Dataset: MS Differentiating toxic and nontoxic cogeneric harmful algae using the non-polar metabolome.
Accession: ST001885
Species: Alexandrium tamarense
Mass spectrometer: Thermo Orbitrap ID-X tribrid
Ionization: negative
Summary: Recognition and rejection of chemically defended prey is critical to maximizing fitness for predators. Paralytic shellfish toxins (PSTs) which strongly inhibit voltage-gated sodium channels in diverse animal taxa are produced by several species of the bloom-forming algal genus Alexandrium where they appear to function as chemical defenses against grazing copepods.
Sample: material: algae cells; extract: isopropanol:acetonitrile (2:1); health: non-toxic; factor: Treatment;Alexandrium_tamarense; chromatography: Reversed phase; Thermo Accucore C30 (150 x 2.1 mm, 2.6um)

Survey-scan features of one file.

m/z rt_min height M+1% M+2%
193.087 0.87 1.4e5 - -
357.129 0.87 1.4e5 - -
197.082 0.87 1.4e5 - -
211.098 0.87 1.3e5 - -
483.216 0.87 1.3e5 - -
387.139 0.87 1.3e5 - -
505.222 0.87 1.3e5 - -
485.232 0.87 1.2e5 - -
269.104 0.87 1.0e5 - -
309.135 0.88 4.3e5 - -
455.185 0.88 4.1e5 35 -
383.171 0.88 3.1e5 - -
381.132 0.88 3.1e5 - -
773.376 0.88 2.7e5 71 -
273.125 0.88 2.7e5 - -
369.155 0.88 2.5e5 - -
467.154 0.88 2.3e5 - -
413.182 0.88 2.2e5 - -
425.132 0.88 2.2e5 - -
479.229 0.88 2.1e5 - -
461.109 0.88 2.0e5 - -
423.116 0.88 2.0e5 - -
225.113 0.88 1.9e5 - -
493.186 0.88 1.9e5 - -
363.181 0.88 1.9e5 - -
335.114 0.88 1.9e5 - -
789.334 0.88 1.8e5 - -
187.098 0.88 1.8e5 - -
271.109 0.88 1.7e5 - -
771.360 0.88 1.7e5 - -
793.321 0.88 1.7e5 - -
510.157 0.88 1.5e5 - -
356.135 0.88 1.4e5 - -
271.119 0.88 1.4e5 - -
741.312 0.88 1.4e5 - -
213.113 0.88 1.4e5 - -
181.087 0.88 1.4e5 - -
398.182 0.88 1.4e5 - -
693.328 0.88 1.3e5 - -
511.220 0.88 1.3e5 - -
709.323 0.88 1.2e5 - -
457.209 0.88 1.0e5 - -
431.148 0.89 5.3e5 23 41
196.811 0.89 4.0e5 - -
337.166 0.89 3.9e5 - -
365.160 0.89 3.9e5 - -
367.176 0.89 3.8e5 - -
357.147 0.89 3.8e5 - -
353.160 0.89 3.6e5 - -
451.198 0.89 3.2e5 - -
423.158 0.89 3.1e5 - -
459.180 0.89 3.0e5 - -
311.114 0.89 3.0e5 - -
397.187 0.89 2.9e5 - -
355.140 0.89 2.6e5 - -
427.171 0.89 2.6e5 - -
417.169 0.89 2.6e5 - -
301.085 0.89 2.5e5 - -
389.197 0.89 2.5e5 - -
317.139 0.89 2.5e5 - -
361.165 0.89 2.4e5 - -
357.155 0.89 2.3e5 - -
169.087 0.89 2.3e5 - -
755.365 0.89 2.2e5 - -
421.119 0.89 2.2e5 - -
359.163 0.89 2.2e5 - -
391.108 0.89 2.2e5 - -
265.145 0.89 2.2e5 - -
439.198 0.89 2.1e5 - -
239.761 0.89 2.1e5 - -
477.191 0.89 2.0e5 - -
307.155 0.89 2.0e5 - -
283.119 0.89 2.0e5 - -
417.150 0.89 2.0e5 - -
255.124 0.89 1.9e5 - -
299.150 0.89 1.9e5 - -
387.181 0.89 1.9e5 - -
375.181 0.89 1.8e5 - -
337.129 0.89 1.8e5 - -
453.214 0.89 1.8e5 - -
393.105 0.89 1.7e5 - -
417.192 0.89 1.7e5 - -
313.062 0.89 1.7e5 - -
559.231 0.89 1.6e5 - -
305.030 0.89 1.6e5 - -
497.128 0.89 1.6e5 - -
255.114 0.89 1.5e5 - -
451.130 0.89 1.5e5 - -
497.240 0.89 1.5e5 - -
451.175 0.89 1.4e5 - -
391.176 0.89 1.4e5 - -
407.208 0.89 1.4e5 - -
360.153 0.89 1.3e5 - -
209.085 0.89 1.1e5 - -
379.108 0.89 1.0e5 - -
319.155 0.90 4.0e5 - -
435.203 0.90 3.6e5 - -
321.171 0.90 3.1e5 - -
331.095 0.90 2.9e5 - -
195.103 0.90 2.7e5 - -
371.171 0.90 2.5e5 - -
561.247 0.90 2.3e5 - -
251.129 0.90 2.1e5 - -
459.112 0.90 2.1e5 - -
421.187 0.90 2.0e5 - -
241.108 0.90 1.9e5 - -
255.823 0.90 1.9e5 - -
677.333 0.90 1.8e5 - -
699.330 0.90 1.8e5 - -
441.177 0.90 1.6e5 - -
483.149 0.90 1.6e5 - -
377.124 0.90 1.4e5 - -
433.187 0.90 1.4e5 - -
277.108 0.90 1.3e5 - -
479.193 0.90 1.3e5 - -
493.177 0.90 1.3e5 - -
453.190 0.90 1.2e5 - -
331.155 0.90 1.2e5 - -
441.213 0.90 1.0e5 - -
475.167 0.90 1.0e5 - -
415.161 0.90 3.6e5 - -
293.140 0.90 3.4e5 - -
481.209 0.90 2.5e5 - -
409.187 0.90 2.4e5 - -
437.218 0.90 2.4e5 - -
427.190 0.90 2.3e5 - -
257.820 0.90 2.2e5 - -
371.163 0.90 2.1e5 - -
275.129 0.90 2.0e5 - -
463.234 0.90 1.8e5 - -
295.155 0.90 1.6e5 - -
393.192 0.90 1.6e5 - -
371.186 0.90 1.5e5 - -
391.213 0.90 1.4e5 - -
386.103 0.90 1.4e5 - -
541.267 0.90 1.2e5 - -
242.177 0.91 3.9e5 - -
163.840 0.91 3.3e5 - -
431.172 0.91 3.3e5 - -
267.124 0.91 2.8e5 - -
323.186 0.91 2.3e5 - -
349.165 0.91 2.1e5 - -
678.336 0.91 1.4e5 - -
723.339 0.92 4.5e5 36 -
735.345 0.92 4.1e5 38 -
425.182 0.92 3.0e5 - -
733.329 0.92 2.9e5 38 -
465.214 0.92 2.9e5 - -
221.119 0.92 2.7e5 - -
751.340 0.92 2.6e5 - -
569.260 0.92 2.6e5 45 -
755.329 0.92 2.2e5 - -
407.163 0.92 2.0e5 - -
289.145 0.92 1.4e5 - -
227.129 0.92 1.4e5 - -
307.122 0.92 1.3e5 - -
461.219 0.92 1.2e5 - -
277.110 0.92 1.1e5 - -
475.219 0.93 3.9e5 - -
425.177 0.93 3.3e5 - -
564.312 0.93 2.3e5 - -
288.937 0.93 1.7e5 - -
525.272 0.93 1.7e5 - -
451.234 0.93 1.3e5 - -
239.129 0.93 1.0e5 - -
447.135 0.93 9.7e4 - -
711.411 0.93 9.3e4 - -
707.344 0.94 4.7e5 47 -
221.082 0.94 3.7e5 - -
445.156 0.94 2.0e5 - -
301.120 0.94 2.0e5 - -
393.124 0.94 1.7e5 - -
589.195 0.94 1.3e5 - -
573.347 0.94 1.3e5 - -
801.407 0.94 1.2e5 - -
705.328 0.94 1.2e5 - -
493.245 0.94 1.1e5 - -
328.148 0.94 9.8e4 - -
725.391 0.94 9.0e4 - -
739.370 0.95 2.0e5 - -
168.836 0.95 1.6e5 - -
659.322 0.95 1.4e5 - -
447.153 0.95 1.2e5 - -
644.401 0.95 1.2e5 - -
167.002 0.95 1.1e5 - -
269.122 0.96 2.8e5 - -
547.187 0.96 1.2e5 - -
464.119 0.96 1.1e5 - -
1571.056 0.96 1.0e5 117 -
476.223 0.96 9.0e4 - -
526.340 0.97 2.3e5 - -
172.830 0.97 1.7e5 - -
283.111 0.97 1.1e5 - -
531.170 0.97 9.1e4 - -
739.334 0.98 3.0e5 - -
305.176 0.98 2.6e5 - -
249.153 0.98 2.3e5 - -
433.208 0.98 2.2e5 - -
303.160 0.98 2.2e5 - -
381.192 0.98 2.2e5 - -
